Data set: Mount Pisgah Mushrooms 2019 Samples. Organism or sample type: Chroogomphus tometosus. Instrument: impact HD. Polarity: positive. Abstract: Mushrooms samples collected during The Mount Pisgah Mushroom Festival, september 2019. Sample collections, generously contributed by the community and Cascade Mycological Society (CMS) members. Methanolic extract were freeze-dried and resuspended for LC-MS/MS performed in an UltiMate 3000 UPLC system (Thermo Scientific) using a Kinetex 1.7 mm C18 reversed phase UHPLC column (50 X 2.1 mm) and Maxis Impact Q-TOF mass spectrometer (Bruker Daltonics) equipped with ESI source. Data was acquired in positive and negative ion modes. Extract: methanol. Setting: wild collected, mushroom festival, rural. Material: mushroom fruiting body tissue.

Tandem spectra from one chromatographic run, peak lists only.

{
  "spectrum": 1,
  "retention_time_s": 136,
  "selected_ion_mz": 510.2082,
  "m_z": [145.0360,199.0514,177.0108,131.0549,130.0235,274.0872,99.0255,177.9952,195.0231,114.0260,256.0757,181.0402,149.0684,306.0601,278.1260,146.0378,507.2956,308.0993,263.1455,86.0283,127.0252,200.0575,508.2958,153.0415,393.2274,231.0238,211.0523,201.0731],
  "i": [100,40,40,32,30,23,20,17,16,14,13,11,11,11,10,10,10,9,8,8,7,7,7,6,6,6,6,5]
}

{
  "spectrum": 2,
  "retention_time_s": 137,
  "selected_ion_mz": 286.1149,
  "m_z": [111.0515,95.0553,130.0229,123.0527,84.0115,93.0392,112.0540,102.0278,214.0793,139.0508,148.0365,147.0585,67.0205],
  "i": [100,46,16,14,13,12,10,6,6,6,5,5,4]
}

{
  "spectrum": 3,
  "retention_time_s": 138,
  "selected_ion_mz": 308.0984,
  "m_z": [308.0970,179.0462,262.0898,147.0199,191.0037,181.0632,163.0527,109.0377,150.0328,180.0511,296.0701,148.9859,280.0714,165.0733,123.0172,290.0891,124.0126,170.0183,188.0514,238.0452,253.0467,130.0226,185.9853,263.0600,96.0137,155.0028,218.0304,125.0143],
  "i": [100,72,18,12,10,8,8,7,7,6,6,6,6,6,6,6,5,5,5,5,5,5,5,5,5,5,5,4]
}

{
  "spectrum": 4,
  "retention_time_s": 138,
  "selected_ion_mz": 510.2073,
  "m_z": [145.0361,177.0116,199.0514,130.0237,99.0256,131.0547,274.0895,195.0231,256.0768,177.9954,181.0404,278.1264,308.0970,263.1448,507.2981,114.0270,127.0229,146.0396,86.0279,306.0637,153.0433,149.0680,288.0500,381.1638],
  "i": [100,35,32,30,19,15,14,14,13,11,9,9,9,7,7,7,7,6,6,6,5,5,5,4]
}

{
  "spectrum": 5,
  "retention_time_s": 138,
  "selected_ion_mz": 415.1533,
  "m_z": [163.0160,205.0303,181.0280,164.0193,259.0796,193.0274,247.0802,111.0515,265.0571,151.0157,241.0665,247.0431,177.0329,86.0646,135.0199,199.0551,171.0595,139.0143,229.0300,85.0323,194.0603,214.0537,182.0327,175.0188,147.0206,191.0101,189.0336,130.0256],
  "i": [100,59,38,21,14,13,13,12,12,10,10,10,10,10,8,8,8,8,7,7,6,6,6,6,6,6,6,6]
}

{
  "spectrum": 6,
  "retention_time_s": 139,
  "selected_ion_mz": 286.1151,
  "m_z": [111.0517,95.0548,93.0387,123.0538,130.0241,84.0121,148.0356,214.0771,112.0556,141.0674],
  "i": [100,49,17,13,10,9,9,6,5,4]
}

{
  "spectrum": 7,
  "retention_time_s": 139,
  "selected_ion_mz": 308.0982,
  "m_z": [308.0979,179.0454,163.0530,116.0485,292.1057,86.0663,157.9884,181.0616,189.0690,203.9981,95.0559,91.0229,197.1115,262.0884,170.0372,185.9883,146.9717,197.0597,107.0587,109.0339,280.0674,125.0157,84.0110,290.0842,151.0529,250.0544,191.0054,72.0465],
  "i": [100,94,16,14,12,11,11,11,10,10,10,9,9,9,7,7,7,7,7,7,7,7,7,7,7,7,6,6]
}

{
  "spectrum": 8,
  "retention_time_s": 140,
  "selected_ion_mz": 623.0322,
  "m_z": [623.0312,540.0036,477.9840,558.0172,393.9639,455.9803,475.9866,415.9657,541.0067,331.9428,351.9510,413.9688,289.9293],
  "i": [100,88,26,23,16,14,13,11,9,8,7,7,5]
}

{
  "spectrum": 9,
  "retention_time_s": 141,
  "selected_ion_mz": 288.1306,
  "m_z": [95.0551,123.0535,131.0224,148.0360,84.0126,141.0663,130.0242,111.0511,96.0594,200.0855,103.0253,102.0245,99.0146,67.0194,93.0409],
  "i": [100,36,20,17,14,11,11,11,7,7,6,5,5,5,4]
}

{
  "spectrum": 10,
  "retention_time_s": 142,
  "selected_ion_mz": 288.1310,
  "m_z": [95.0551,131.0228,123.0526,103.0261,148.0361,130.0233,84.0114,96.0585,141.0657,93.0389,110.0414,102.0246,120.0526,200.0865,67.0203,132.0278,91.0247],
  "i": [100,39,33,16,15,14,12,12,10,8,8,8,7,7,5,5,5]
}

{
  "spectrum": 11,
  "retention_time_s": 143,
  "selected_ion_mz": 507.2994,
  "m_z": [131.0554,263.1458,507.2997,86.0279,149.0677,114.0261,245.1326,375.2147,393.2253,116.0426,489.2856,132.0578,132.0393,227.1207,264.1459,336.1315,360.2005,226.1035,113.0426,70.0313,246.1338,244.1133],
  "i": [100,49,46,29,29,24,17,13,13,12,10,8,8,7,6,6,6,6,5,5,5,5]
}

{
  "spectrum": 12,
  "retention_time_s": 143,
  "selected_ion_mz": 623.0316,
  "m_z": [623.0317,540.0040,477.9843,558.0138,393.9642,475.9864,455.9822,413.9705,541.0067,415.9666,331.9440,351.9516,289.9329,386.2294,353.9476,291.9253],
  "i": [100,77,27,23,15,13,12,8,8,7,6,5,5,4,4,4]
}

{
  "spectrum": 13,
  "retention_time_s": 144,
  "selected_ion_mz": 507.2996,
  "m_z": [131.0552,263.1447,507.2990,86.0283,114.0266,149.0676,489.2873,245.1321,393.2262,227.1222,375.2150,116.0425,244.1126,132.0580,264.1479,360.2032,113.0428,226.1014,199.1254,228.1170,70.0310],
  "i": [100,51,50,39,38,28,15,14,14,11,10,9,8,7,7,7,6,6,5,4,4]
}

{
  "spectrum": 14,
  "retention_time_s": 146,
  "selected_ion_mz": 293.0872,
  "m_z": [147.0194,293.0862,119.0212,120.0534,200.0872,246.0972,247.0784,119.0456,148.0237,91.0232,228.0835,103.0249,201.0896,125.0201,131.0232,182.0735,274.0912,126.0280,139.0139,130.0241],
  "i": [100,70,38,35,32,28,22,17,14,14,11,8,7,7,6,6,6,5,5,5]
}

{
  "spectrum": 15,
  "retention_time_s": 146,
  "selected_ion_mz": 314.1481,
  "m_z": [149.0718,121.0739,93.0390,130.0227,131.0587,147.0551,91.0241,150.0740,79.0214,119.0572,81.0372,268.1417,200.9921],
  "i": [100,28,24,10,9,8,7,7,7,6,6,5,4]
}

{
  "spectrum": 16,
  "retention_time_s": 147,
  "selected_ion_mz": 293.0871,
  "m_z": [147.0196,119.0218,293.0868,120.0534,200.0869,246.0966,247.0789,148.0231,119.0456,91.0230,228.0845,103.0247,130.0248],
  "i": [100,33,31,20,18,14,13,12,11,7,6,6,4]
}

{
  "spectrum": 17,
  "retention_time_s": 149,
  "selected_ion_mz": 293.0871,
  "m_z": [147.0196,119.0218,293.0872,120.0528,148.0227,200.0874,246.0961,91.0231,119.0456,247.0791],
  "i": [100,28,15,12,12,9,8,7,7,5]
}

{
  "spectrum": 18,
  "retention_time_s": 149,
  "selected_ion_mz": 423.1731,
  "m_z": [149.0500,293.1031,405.1622,180.0439,126.0280,132.0220,213.1051,131.0380,102.0075,261.1115,294.1058,127.0122,175.0321,159.0353,198.0560,150.0527,406.1670,103.0092,184.0771,231.0997,142.0618,151.0470,120.0200,154.0630,275.0905,327.0628],
  "i": [100,57,36,29,17,15,14,12,12,12,9,9,9,9,8,8,7,7,7,7,5,5,5,5,4,4]
}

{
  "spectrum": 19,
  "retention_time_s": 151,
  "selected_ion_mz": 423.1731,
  "m_z": [149.0500,293.1031,405.1609,180.0441,132.0218,126.0279,131.0377,261.1116,102.0073,213.1042,198.0564,103.0094,175.0318,406.1648,127.0115,294.1078,150.0530,231.0986,184.0764,142.0614,120.0199,159.0358,154.0620,275.0924,327.0627],
  "i": [100,54,41,28,15,14,13,12,12,11,10,10,9,8,8,8,8,7,7,7,6,6,5,5,4]
}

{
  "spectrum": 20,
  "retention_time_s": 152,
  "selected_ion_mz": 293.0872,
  "m_z": [120.0534,293.0868,200.0870,246.0961,119.0456,103.0249,228.0842,247.0776,84.0125,130.0233,182.0745,201.0918,274.0924,172.0903,131.0230,125.0207,91.0232,81.0007,149.0496,107.0203,147.0185,105.0397,102.0253,109.0011,166.0629,210.0729,97.0209,183.0597],
  "i": [100,67,63,47,40,29,24,21,17,14,13,13,12,11,10,9,9,8,8,8,7,7,7,6,6,6,6,5]
}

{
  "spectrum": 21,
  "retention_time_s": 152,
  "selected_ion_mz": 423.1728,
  "m_z": [149.0500,293.1034,405.1615,180.0444,132.0218,126.0282,131.0375,261.1116,102.0075,103.0096,327.0645,175.0322,294.1064,406.1653,213.1049,231.0982,127.0124,150.0523,184.0757,142.0614,198.0559,159.0354,275.0913,309.0519,120.0200,151.0464,257.0791],
  "i": [100,61,38,28,17,16,13,13,12,10,10,9,8,8,8,7,7,7,7,7,7,6,6,5,4,4,4]
}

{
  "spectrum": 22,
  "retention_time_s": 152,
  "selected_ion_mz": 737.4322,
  "m_z": [737.4315,131.0555,375.2155,493.2832,719.4204,475.2712,263.1448,507.2992,86.0282,245.1329,489.2874,637.3781,623.3607,393.2278,361.1992,720.4256,226.1006,114.0266,149.0675,357.2032,227.1213,310.1630,217.1362,494.2846,249.1283,113.0432,445.1563,243.1289],
  "i": [100,34,21,19,15,13,13,10,10,9,9,8,8,7,7,6,6,6,6,6,6,5,5,5,4,4,4,4]
}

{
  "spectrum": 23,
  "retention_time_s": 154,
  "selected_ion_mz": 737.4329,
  "m_z": [737.4318,131.0555,375.2156,493.2831,719.4213,489.2875,507.2997,475.2717,263.1452,637.3770,245.1333,86.0284,623.3625,393.2276,310.1645,149.0677,226.1012,114.0272,357.2038,249.1289,361.1996,720.4252,227.1217,465.1794,494.2853,217.1366,376.2173,244.1136],
  "i": [100,32,20,18,13,11,11,10,9,9,9,9,7,7,7,6,6,6,6,6,5,5,5,5,5,4,4,4]
}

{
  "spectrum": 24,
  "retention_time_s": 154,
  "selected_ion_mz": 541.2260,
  "m_z": [271.1032,139.0136,207.0826,235.0798,217.0679,189.0706,225.0945,253.0916,179.0852,272.1069,161.0733,97.0345,175.0537,157.0265,236.0834,208.0861,199.0558,218.0717,226.0982,171.0583,190.0737,254.0956,140.0173,293.0880],
  "i": [100,62,56,54,41,37,36,32,16,16,13,10,9,9,9,8,7,6,6,5,5,5,5,5]
}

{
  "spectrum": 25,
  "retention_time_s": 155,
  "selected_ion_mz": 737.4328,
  "m_z": [737.4315,131.0554,375.2153,493.2832,719.4205,475.2712,263.1450,507.2989,86.0281,245.1329,623.3621,361.1985,393.2263,637.3779,720.4227,114.0264,227.1220,226.1016,357.2048,149.0679,489.2884,457.2614,310.1642,494.2856,244.1140,476.2749,376.2169,113.0429],
  "i": [100,34,21,19,18,16,16,12,10,10,10,8,8,8,8,7,7,7,7,6,6,6,5,5,5,4,4,4]
}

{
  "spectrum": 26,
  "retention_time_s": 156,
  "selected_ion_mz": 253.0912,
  "m_z": [139.0136,111.0158,175.0531,85.0328,147.0564,147.0195,160.0287,189.0708,161.0354,81.0376,161.0726,193.0653,105.0394,129.0438,123.0161,128.0369,199.0539,140.0167,119.0587,124.0122,108.9996,217.0660,133.0389,99.0148,179.0490,191.0505,174.0452,97.0330],
  "i": [100,63,44,32,21,17,14,13,12,11,10,10,9,9,9,8,8,7,7,7,7,7,7,7,7,6,6,6]
}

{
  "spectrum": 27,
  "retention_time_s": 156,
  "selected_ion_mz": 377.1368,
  "m_z": [243.0713,377.1367,172.0650,244.0739,216.0586,200.0625,359.1263,198.0465],
  "i": [100,36,16,13,8,6,5,5]
}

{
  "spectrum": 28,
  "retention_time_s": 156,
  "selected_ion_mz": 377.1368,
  "m_z": [243.0712,377.1364,172.0650,244.0739,216.0584,198.0469,200.0625,131.0551,359.1255],
  "i": [100,30,20,14,11,6,6,4,4]
}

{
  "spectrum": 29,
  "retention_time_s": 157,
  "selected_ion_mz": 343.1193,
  "m_z": [343.1188,213.0480,182.0598,325.1067,269.0425,228.0692,296.1363,232.1170,164.0471,278.1242,241.0458,136.0499,324.1349,250.1275,152.0467,260.1133,137.0311,223.0324,189.0686,125.0189,341.1110,161.0734,81.0369,147.0554,295.0936,183.0623,155.0332,210.0560],
  "i": [100,17,9,8,6,4,3,3,2,2,2,2,2,2,2,2,2,2,2,1,1,1,1,1,1,1,1,1]
}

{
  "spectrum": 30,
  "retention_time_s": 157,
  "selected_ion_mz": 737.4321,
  "m_z": [737.4319,131.0553,735.4519,310.1657,475.2700,375.2163,719.4218,493.2825,114.0272,361.1974,149.0685,457.2593,245.1343,213.1054,86.0279,263.1474,359.2193,473.2908,377.1366,491.3035,623.3552,720.4260,217.1365,489.2870,244.1125,507.3017,637.3782,184.1122],
  "i": [100,40,37,30,23,23,22,20,18,16,16,16,16,14,14,14,12,12,12,11,11,10,10,10,10,10,9,9]
}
